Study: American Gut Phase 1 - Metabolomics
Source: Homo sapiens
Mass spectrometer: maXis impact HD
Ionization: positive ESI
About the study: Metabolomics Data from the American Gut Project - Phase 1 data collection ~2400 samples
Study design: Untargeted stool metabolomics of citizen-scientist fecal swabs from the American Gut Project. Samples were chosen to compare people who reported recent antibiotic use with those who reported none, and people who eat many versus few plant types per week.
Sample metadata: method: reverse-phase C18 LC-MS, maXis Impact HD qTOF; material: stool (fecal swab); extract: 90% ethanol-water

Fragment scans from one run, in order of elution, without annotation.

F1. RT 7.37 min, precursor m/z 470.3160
mz,intensity
283.262,100
284.266,17
133.087,12
470.315,9
89.061,9
85.102,9
239.236,8
421.240,6
232.136,6
285.270,6

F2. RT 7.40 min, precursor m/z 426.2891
mz,intensity
283.261,100
239.236,28
284.266,19
188.106,16
117.093,14
285.265,13
146.095,13
85.101,11
95.091,10
283.170,9

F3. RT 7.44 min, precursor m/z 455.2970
mz,intensity
455.300,100
381.368,6
174.076,6
167.087,5
98.987,5
247.868,5
111.116,5
281.018,5
200.149,5
437.336,4

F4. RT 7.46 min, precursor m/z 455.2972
mz,intensity
455.299,100
453.317,11
214.034,10
143.108,8
255.223,7
393.317,7
395.734,7
181.927,6
177.076,5
411.271,5

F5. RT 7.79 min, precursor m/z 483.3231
mz,intensity
481.351,100
483.329,33
175.129,7
243.952,7
365.687,6
481.289,5
465.385,5
367.188,4
330.192,4
480.579,4

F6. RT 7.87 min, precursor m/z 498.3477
mz,intensity
311.294,100
133.086,31
312.298,26
89.060,23
498.352,19
177.113,16
495.317,11
155.096,7
140.965,4
80.058,4

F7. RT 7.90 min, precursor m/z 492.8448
mz,intensity
311.293,100
133.085,21
312.298,21
89.060,19
177.111,7
313.301,3
199.126,3
297.281,3
143.109,2
267.263,2

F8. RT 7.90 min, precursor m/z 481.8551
mz,intensity
311.292,100
312.297,15
87.047,9
89.060,9
85.102,7
480.250,7
265.158,7
479.331,6
188.179,5
80.054,5

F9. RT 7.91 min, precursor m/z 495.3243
mz,intensity
495.324,100
311.294,77
133.085,19
89.061,17
312.297,15
177.113,13
313.301,4
221.136,4
267.267,3
199.124,2

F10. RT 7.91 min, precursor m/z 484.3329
mz,intensity
311.293,100
312.297,29
89.060,9
95.087,6
133.084,6
267.271,5
321.235,4
177.109,4
109.101,4
97.099,4

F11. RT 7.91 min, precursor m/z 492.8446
mz,intensity
311.294,100
312.296,24
177.111,21
89.061,18
133.084,16
267.261,6
109.101,4
80.976,4
313.284,4
131.068,4

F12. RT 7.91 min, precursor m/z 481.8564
mz,intensity
311.293,100
312.296,29
267.260,10
89.060,8
133.083,8
188.102,6
111.116,4
144.076,4
463.411,4
90.067,3

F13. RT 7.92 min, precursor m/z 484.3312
mz,intensity
311.295,100
312.296,24
133.088,7
177.110,6
267.270,6
481.359,5
210.116,4
89.061,4
87.044,3
85.101,3

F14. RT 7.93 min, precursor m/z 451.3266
mz,intensity
311.297,100
89.058,39
312.302,21
133.085,15
177.108,11
267.263,8
199.123,8
221.138,7
171.135,6
109.097,5

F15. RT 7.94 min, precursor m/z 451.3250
mz,intensity
311.292,100
312.297,40
133.083,18
221.139,17
89.061,16
177.110,12
109.099,6
421.713,6
421.222,6
143.108,6

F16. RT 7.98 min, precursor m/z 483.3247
mz,intensity
483.329,100
481.359,12
480.567,8
481.555,7
124.114,7
173.082,6
480.400,5
174.131,5
313.267,4
481.259,3

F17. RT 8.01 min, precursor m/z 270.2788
mz,intensity
270.314,100
270.277,86
269.129,6

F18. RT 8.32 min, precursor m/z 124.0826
mz,intensity
124.086,100
84.068,6

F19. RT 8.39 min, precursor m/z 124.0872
mz,intensity
124.087,100
89.274,6

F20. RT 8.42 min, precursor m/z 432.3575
mz,intensity
98.984,100
191.105,45
432.357,19
152.082,14
164.082,11
116.995,10
198.988,9
198.014,6
279.095,5
169.040,5

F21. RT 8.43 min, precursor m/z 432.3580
mz,intensity
98.984,100
191.106,74
432.358,69
164.081,47
151.070,15
192.112,10
152.079,9
189.087,8
190.096,8
165.094,7

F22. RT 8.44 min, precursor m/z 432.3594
mz,intensity
98.984,100
191.106,65
432.361,54
164.081,19
267.175,9
137.059,8
189.091,8
217.125,8
414.344,7
151.074,7

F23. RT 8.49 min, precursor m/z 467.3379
mz,intensity
89.061,100
299.260,68
183.079,45
82.076,43
144.090,40
273.247,40
205.198,35
164.126,29
250.260,29
398.749,27

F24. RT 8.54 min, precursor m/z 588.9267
mz,intensity
227.200,100
586.444,40
585.437,39
228.203,24
586.055,21
87.044,20
587.417,13
558.011,12
117.090,11
88.047,11

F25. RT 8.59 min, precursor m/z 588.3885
mz,intensity
588.381,100
117.090,62
227.203,57
175.132,43
173.158,31
585.910,18
586.046,17
233.180,17
123.118,16
115.112,15

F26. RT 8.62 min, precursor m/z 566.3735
mz,intensity
566.374,100
228.205,45
282.279,42
227.204,31
177.113,28
310.306,22
255.230,19
564.393,16
117.054,15
175.131,14

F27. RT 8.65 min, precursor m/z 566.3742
mz,intensity
566.374,100
227.203,30
282.278,25
310.310,17
117.091,16
283.283,15
255.228,11
312.298,11
457.292,9
327.341,8

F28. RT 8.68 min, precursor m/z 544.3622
mz,intensity
544.356,100
99.079,22
233.173,14
541.560,13
135.106,12
497.804,11
189.096,10
227.198,10
523.180,10
128.157,10

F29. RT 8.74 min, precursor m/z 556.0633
mz,intensity
553.402,100
117.091,69
554.413,42
175.132,27
233.177,25
204.152,20
535.514,18
118.092,14
505.818,14
133.087,13

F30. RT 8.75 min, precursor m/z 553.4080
mz,intensity
553.412,100
215.153,18
551.522,15
244.166,13
550.620,12
551.462,9
233.175,9
509.550,9
551.633,7
146.113,7

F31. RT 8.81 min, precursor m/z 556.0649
mz,intensity
117.091,100
175.131,58
233.177,44
215.142,35
186.121,30
244.168,26
553.388,19
81.030,19
554.549,18
99.080,17

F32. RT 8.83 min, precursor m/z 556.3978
mz,intensity
175.132,100
117.090,83
186.125,67
81.032,46
215.144,28
244.133,19
429.277,19
389.252,18
233.174,16
554.557,16

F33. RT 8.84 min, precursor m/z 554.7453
mz,intensity
117.090,100
175.132,56
81.031,51
233.170,29
215.151,21
313.200,20
99.081,18
133.087,18
407.289,18
101.094,16

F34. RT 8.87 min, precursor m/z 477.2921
mz,intensity
98.984,100
435.354,19
267.174,14
475.299,11
366.176,8
421.235,8
116.994,8
365.169,7
436.365,7
249.004,6

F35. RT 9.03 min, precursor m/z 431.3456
mz,intensity
98.984,100
429.281,28
431.349,22
116.994,20
167.070,13
165.056,10
152.079,9
147.117,6
267.171,6
161.098,5

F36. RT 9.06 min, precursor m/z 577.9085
mz,intensity
117.091,100
186.122,66
175.133,58
233.176,39
81.032,33
215.142,23
575.408,20
324.287,19
195.804,17
195.150,15

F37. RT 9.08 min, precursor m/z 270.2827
mz,intensity
230.239,100
198.098,92
241.123,80
253.016,68

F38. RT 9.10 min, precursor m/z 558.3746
mz,intensity
558.368,100
137.106,15
382.263,15
124.091,13
447.271,12
503.343,12
304.707,11
556.497,10
233.161,10
449.272,10

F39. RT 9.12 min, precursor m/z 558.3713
mz,intensity
117.090,100
558.376,85
556.361,83
555.575,61
124.087,45
556.397,45
313.272,42
203.126,39
519.511,39
543.467,39

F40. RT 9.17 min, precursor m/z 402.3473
mz,intensity
402.348,100
177.092,42
137.061,38
138.067,19
136.049,13
121.060,9
299.171,9
124.051,8
202.107,8
242.292,8

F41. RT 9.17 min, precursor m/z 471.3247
mz,intensity
471.328,100
469.328,15
204.047,9
469.402,8
299.257,8
469.540,8
215.170,8
468.482,8
197.125,7
251.051,7

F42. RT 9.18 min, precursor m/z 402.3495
mz,intensity
402.347,100
177.090,29
137.060,21
136.051,18
138.067,14
400.314,8
239.245,8
97.106,7
150.065,7
191.898,6

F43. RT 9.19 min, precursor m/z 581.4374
mz,intensity
581.442,100
579.447,9
312.324,8
579.557,8
396.777,7
198.907,6
215.141,6
115.078,6
169.143,5
282.172,5

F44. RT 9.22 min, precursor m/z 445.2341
mz,intensity
443.334,100
399.233,26
167.035,12
135.114,10
159.114,10
358.055,10
443.280,10
175.115,10
362.030,9
131.048,9

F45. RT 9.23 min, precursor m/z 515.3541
mz,intensity
515.353,100
98.982,29
513.520,11
157.094,10
487.377,10
244.226,9
367.358,8
312.286,8
319.229,7
347.186,7

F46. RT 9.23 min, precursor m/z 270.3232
mz,intensity
85.100,100
209.188,90
111.081,62
133.099,55
230.251,45
253.183,43

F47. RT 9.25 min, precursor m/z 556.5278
mz,intensity
556.533,100
538.511,74
554.412,59
554.341,57
124.084,55
554.454,52
372.229,50
539.519,48
282.278,41
125.094,40

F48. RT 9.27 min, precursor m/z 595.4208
mz,intensity
117.090,100
175.129,85
215.145,61
593.595,45
310.312,38
233.174,34
87.045,34
186.121,31
81.030,29
291.215,29

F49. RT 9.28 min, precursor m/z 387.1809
mz,intensity
385.254,100
341.193,91
385.300,71
339.367,50
315.202,40
385.369,40
97.099,38
219.118,34
383.350,32
205.193,31

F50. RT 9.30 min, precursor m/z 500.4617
mz,intensity
500.458,100
498.327,54
165.089,46
164.083,33
430.383,24
235.166,22
98.988,21
498.414,20
457.341,19
273.135,18

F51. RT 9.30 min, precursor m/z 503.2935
mz,intensity
500.463,100
501.334,67
501.454,57
430.380,49
165.093,43
476.791,34
195.003,31
205.132,30
166.094,29
400.244,29

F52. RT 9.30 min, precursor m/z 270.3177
mz,intensity
270.315,100
151.155,15
95.090,10
160.948,10
185.133,9
227.139,8
236.198,5

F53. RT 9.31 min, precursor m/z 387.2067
mz,intensity
385.251,100
341.198,76
385.290,54
369.222,43
247.246,37
370.312,35
381.788,33
272.126,32
300.065,32
287.148,30

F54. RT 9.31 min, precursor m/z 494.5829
mz,intensity
98.984,100
267.174,43
116.995,32
254.222,23
142.059,21
375.021,21
296.851,21
240.240,20
436.362,20
101.093,19

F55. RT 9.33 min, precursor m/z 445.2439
mz,intensity
445.240,100
443.325,45
400.245,15
89.065,12
141.159,10
425.011,10
183.056,8
277.297,8
342.201,8
147.067,8

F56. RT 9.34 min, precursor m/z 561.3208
mz,intensity
559.383,100
561.324,90
282.278,81
310.310,81
299.303,37
281.297,29
327.330,18
559.588,14
559.510,14
539.546,12

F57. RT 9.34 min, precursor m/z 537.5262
mz,intensity
282.278,100
537.533,80
283.279,51
535.565,28
534.555,25
300.060,23
254.246,20
133.097,19
119.084,19
281.296,17

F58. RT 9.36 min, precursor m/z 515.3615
mz,intensity
515.356,100
512.504,12
252.269,12
139.154,11
268.181,9
98.970,9
513.496,9
147.112,7
101.074,7
117.089,7

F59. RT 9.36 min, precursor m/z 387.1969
mz,intensity
387.199,100
385.255,25
341.191,24
385.355,14
112.119,8
283.151,6
109.095,6
109.061,6
111.082,6
178.072,5

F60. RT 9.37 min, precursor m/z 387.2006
mz,intensity
387.199,100
385.253,25
385.297,21
341.189,18
385.342,15
343.151,7
147.113,7
339.326,6
205.195,6
243.121,6
